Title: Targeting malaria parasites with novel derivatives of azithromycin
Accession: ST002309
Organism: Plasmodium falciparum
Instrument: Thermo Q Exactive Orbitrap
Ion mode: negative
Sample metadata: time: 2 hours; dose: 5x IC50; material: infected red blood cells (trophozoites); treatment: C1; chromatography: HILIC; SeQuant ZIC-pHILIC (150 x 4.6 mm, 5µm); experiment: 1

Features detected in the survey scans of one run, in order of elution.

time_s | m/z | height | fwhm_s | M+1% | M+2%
269 | 283.316 | 1.4e5 | 10 | - | -
269 | 93.848 | 1.1e5 | 9 | - | -
270 | 879.583 | 1.6e5 | 15 | - | -
270 | 907.605 | 1.3e5 | 14 | - | -
270 | 271.167 | 1.3e5 | 9 | - | -
270 | 270.252 | 5.1e4 | 7 | - | -
271 | 141.092 | 2.2e5 | 12 | - | -
271 | 94.981 | 1.6e5 | 14 | - | -
271 | 90.953 | 1.3e5 | 10 | - | -
271 | 116.935 | 5.3e4 | 6 | - | -
272 | 542.349 | 1.0e5 | 22 | - | -
273 | 663.520 | 1.3e5 | 15 | - | -
273 | 861.549 | 1.1e5 | 6 | - | -
273 | 902.540 | 1.1e5 | 5 | - | -
273 | 250.145 | 1.0e5 | 9 | - | -
273 | 451.296 | 6.7e4 | 12 | - | -
273 | 245.139 | 5.6e4 | 6 | - | -
274 | 243.171 | 2.6e5 | 9 | - | -
274 | 213.113 | 1.6e5 | 4 | - | -
274 | 300.193 | 1.3e5 | 7 | - | -
274 | 865.588 | 1.2e5 | 24 | - | -
274 | 94.068 | 4.4e4 | 14 | - | -
275 | 187.134 | 2.0e5 | 8 | - | -
275 | 905.553 | 1.4e5 | 10 | - | -
275 | 297.244 | 6.5e4 | 11 | - | -
275 | 867.560 | 6.5e4 | 7 | - | -
275 | 791.533 | 6.0e4 | 7 | - | -
276 | 700.496 | 1.5e5 | 10 | - | -
276 | 301.121 | 1.4e5 | 5 | - | -
276 | 723.515 | 1.1e5 | 11 | - | -
276 | 365.246 | 4.7e4 | 8 | - | -
277 | 171.103 | 2.5e5 | 14 | - | -
277 | 178.051 | 1.4e5 | 7 | - | -
277 | 127.076 | 1.3e5 | 9 | - | -
277 | 145.087 | 1.3e5 | 4 | - | -
277 | 841.544 | 1.1e5 | 9 | - | -
278 | 313.119 | 2.5e5 | 13 | - | -
278 | 255.183 | 2.1e5 | 5 | - | -
278 | 835.592 | 1.3e5 | 15 | - | -
278 | 217.042 | 5.4e4 | 6 | - | -
278 | 94.292 | 4.9e4 | 14 | - | -
279 | 442.267 | 2.8e5 | 5 | 14 | -
279 | 255.285 | 2.4e5 | 5 | - | -
279 | 154.087 | 2.0e5 | 5 | - | -
279 | 408.226 | 1.8e5 | 5 | - | -
279 | 173.118 | 1.6e5 | 4 | - | -
279 | 330.204 | 1.6e5 | 8 | - | -
279 | 241.145 | 1.4e5 | 6 | - | -
279 | 254.104 | 1.4e5 | 6 | - | -
279 | 185.119 | 4.8e4 | 12 | - | -
279 | 199.098 | 4.2e4 | 6 | - | -
280 | 112.986 | 2.8e5 | 5 | - | -
280 | 464.302 | 2.5e5 | 5 | - | -
280 | 193.051 | 2.0e5 | 5 | - | -
280 | 171.066 | 1.8e5 | 6 | - | -
280 | 829.591 | 1.7e5 | 6 | - | -
280 | 686.352 | 1.6e5 | 4 | - | -
280 | 169.087 | 7.3e4 | 6 | - | -
280 | 227.093 | 6.9e4 | 8 | - | -
280 | 189.113 | 5.8e4 | 6 | - | -
280 | 873.672 | 2.9e5 | 64 | - | -
280 | 669.336 | 2.7e5 | 4 | - | -
280 | 187.098 | 2.7e5 | 5 | - | -
280 | 473.311 | 2.3e5 | 6 | - | -
280 | 157.087 | 1.8e5 | 6 | - | -
280 | 394.209 | 1.8e5 | 5 | - | -
280 | 535.312 | 1.5e5 | 5 | - | -
280 | 238.072 | 1.5e5 | 4 | - | -
280 | 459.247 | 1.3e5 | 3 | - | -
280 | 413.241 | 1.3e5 | 5 | - | -
281 | 525.236 | 2.9e5 | 4 | - | -
281 | 688.331 | 2.6e5 | 4 | 40 | -
281 | 170.082 | 1.9e5 | 13 | - | -
281 | 468.246 | 1.9e5 | 5 | - | -
281 | 599.307 | 1.9e5 | 4 | - | -
281 | 233.103 | 1.8e5 | 5 | - | -
281 | 226.108 | 1.8e5 | 5 | - | -
281 | 366.214 | 1.8e5 | 4 | - | -
281 | 143.071 | 1.6e5 | 6 | - | -
281 | 665.327 | 1.5e5 | 5 | - | -
281 | 536.236 | 1.5e5 | 4 | - | -
281 | 227.129 | 1.1e5 | 3 | - | -
281 | 287.162 | 1.1e5 | 7 | - | -
281 | 143.035 | 1.1e5 | 26 | - | -
281 | 101.061 | 1.1e5 | 6 | - | -
281 | 460.218 | 1.1e5 | 4 | - | -
281 | 173.082 | 1.1e5 | 6 | - | -
281 | 217.108 | 1.1e5 | 3 | - | -
281 | 185.082 | 1.0e5 | 8 | - | -
281 | 172.098 | 1.0e5 | 15 | - | -
281 | 159.066 | 9.4e4 | 7 | - | -
281 | 215.130 | 8.9e4 | 7 | - | -
281 | 152.072 | 8.9e4 | 4 | - | -
281 | 201.077 | 8.5e4 | 7 | - | -
281 | 488.274 | 5.9e4 | 4 | - | -
281 | 155.071 | 4.4e4 | 7 | - | -
281 | 789.541 | 4.3e4 | 12 | - | -
282 | 261.137 | 2.3e5 | 12 | - | -
282 | 550.250 | 2.0e5 | 5 | - | -
282 | 1096.473 | 2.0e5 | 4 | - | -
282 | 342.203 | 2.0e5 | 4 | - | -
282 | 247.112 | 1.9e5 | 7 | - | -
282 | 440.252 | 1.3e5 | 4 | - | -
282 | 763.366 | 1.2e5 | 5 | - | -
282 | 157.051 | 1.2e5 | 8 | - | -
282 | 288.156 | 1.0e5 | 22 | - | -
282 | 257.103 | 9.7e4 | 7 | - | -
283 | 224.166 | 2.0e5 | 20 | - | -
283 | 225.184 | 1.1e5 | 7 | - | -
283 | 875.682 | 7.5e4 | 7 | - | -
283 | 156.067 | 4.0e4 | 8 | - | -
284 | 263.135 | 1.0e5 | 6 | - | -
284 | 96.970 | 9.3e4 | 34 | - | -
284 | 735.530 | 6.9e4 | 5 | - | -
284 | 171.012 | 6.6e4 | 10 | - | -
284 | 187.061 | 6.4e4 | 8 | - | -
285 | 201.124 | 1.9e5 | 19 | - | -
285 | 189.077 | 8.2e4 | 6 | - | -
285 | 778.573 | 7.0e4 | 5 | - | -
285 | 834.523 | 5.8e4 | 7 | - | -
286 | 190.054 | 1.1e5 | 22 | - | -
286 | 128.035 | 7.5e4 | 57 | - | -
286 | 760.512 | 6.2e4 | 8 | - | -
287 | 568.368 | 5.7e4 | 6 | - | -
288 | 695.509 | 2.0e5 | 16 | - | -
288 | 879.584 | 8.7e4 | 20 | - | -
288 | 469.340 | 6.9e4 | 45 | - | -
288 | 730.540 | 6.4e4 | 22 | - | -
288 | 791.535 | 5.4e4 | 9 | - | -
288 | 388.155 | 5.0e4 | 15 | - | -
289 | 906.607 | 2.0e5 | 25 | 60 | -
289 | 123.902 | 1.8e5 | 35 | - | -
289 | 125.900 | 1.1e5 | 35 | - | -
289 | 255.197 | 9.2e4 | 12 | - | -
289 | 283.119 | 6.9e4 | 22 | - | -
289 | 173.045 | 6.1e4 | 16 | - | -
289 | 772.525 | 5.5e4 | 7 | - | -
290 | 845.626 | 2.0e5 | 19 | - | -
290 | 800.504 | 7.9e4 | 14 | - | -
290 | 1010.518 | 7.5e4 | 23 | - | -
290 | 171.103 | 4.9e4 | 10 | - | -
290 | 119.050 | 4.7e4 | 13 | - | -
291 | 696.511 | 8.5e4 | 10 | - | -
291 | 932.584 | 6.6e4 | 19 | - | -
291 | 902.538 | 6.5e4 | 21 | - | -
292 | 185.046 | 5.3e4 | 7 | - | -
292 | 185.082 | 4.4e4 | 3 | - | -
293 | 283.297 | 6.8e4 | 19 | - | -
293 | 663.521 | 5.8e4 | 7 | - | -
293 | 832.573 | 5.8e4 | 11 | - | -
293 | 871.660 | 4.3e4 | 22 | - | -
294 | 155.021 | 7.2e4 | 44 | - | -
294 | 167.058 | 6.9e4 | 53 | - | -
294 | 147.043 | 5.5e4 | 8 | - | -
294 | 926.535 | 9.5e4 | 37 | - | -
294 | 231.135 | 7.1e4 | 11 | - | -
294 | 165.039 | 6.9e4 | 23 | - | -
294 | 880.586 | 5.4e4 | 11 | 80 | 31
294 | 182.010 | 5.1e4 | 8 | - | -
294 | 166.023 | 5.0e4 | 23 | - | -
294 | 89.024 | 3.6e4 | 25 | - | -
295 | 120.046 | 7.2e4 | 47 | - | -
295 | 168.050 | 6.1e4 | 47 | - | -
295 | 865.587 | 5.5e4 | 27 | - | -
295 | 1094.498 | 5.3e4 | 20 | - | -
295 | 134.866 | 4.6e4 | 4 | - | -
295 | 903.540 | 4.3e4 | 6 | - | -
295 | 144.111 | 3.8e4 | 8 | - | -
296 | 255.181 | 6.5e4 | 13 | - | -
296 | 175.061 | 4.1e4 | 15 | - | -
296 | 283.316 | 4.1e4 | 9 | - | -
296 | 826.522 | 4.0e4 | 5 | - | -
296 | 116.934 | 4.0e4 | 7 | - | -
296 | 132.868 | 3.8e4 | 13 | - | -
296 | 908.608 | 3.5e4 | 8 | - | -
297 | 745.559 | 6.7e4 | 35 | - | -
297 | 808.573 | 4.3e4 | 13 | - | -
297 | 930.570 | 4.1e4 | 24 | - | -
297 | 93.848 | 3.4e4 | 13 | - | -
298 | 699.496 | 1.0e5 | 20 | - | -
298 | 1011.520 | 4.6e4 | 11 | - | -
298 | 805.581 | 4.5e4 | 8 | - | -
298 | 637.504 | 4.0e4 | 7 | - | -
298 | 789.543 | 3.6e4 | 4 | - | -
300 | 161.046 | 4.7e4 | 9 | - | -
300 | 830.596 | 3.7e4 | 13 | - | -
301 | 412.220 | 4.9e4 | 22 | - | -
301 | 159.066 | 4.3e4 | 5 | - | -
302 | 949.572 | 4.6e4 | 8 | - | -
302 | 315.157 | 4.1e4 | 14 | - | -
303 | 701.508 | 3.5e4 | 6 | - | -
304 | 236.614 | 4.5e4 | 8 | - | -
305 | 105.936 | 5.1e4 | 20 | - | -
306 | 613.389 | 2.0e5 | 24 | 47 | -
306 | 255.197 | 4.7e4 | 10 | - | -
306 | 116.934 | 3.4e4 | 8 | - | -
308 | 267.146 | 6.6e4 | 24 | - | -
310 | 675.390 | 7.1e4 | 23 | 38 | -
312 | 94.981 | 1.5e5 | 98 | - | -
312 | 154.037 | 7.0e4 | 68 | - | -
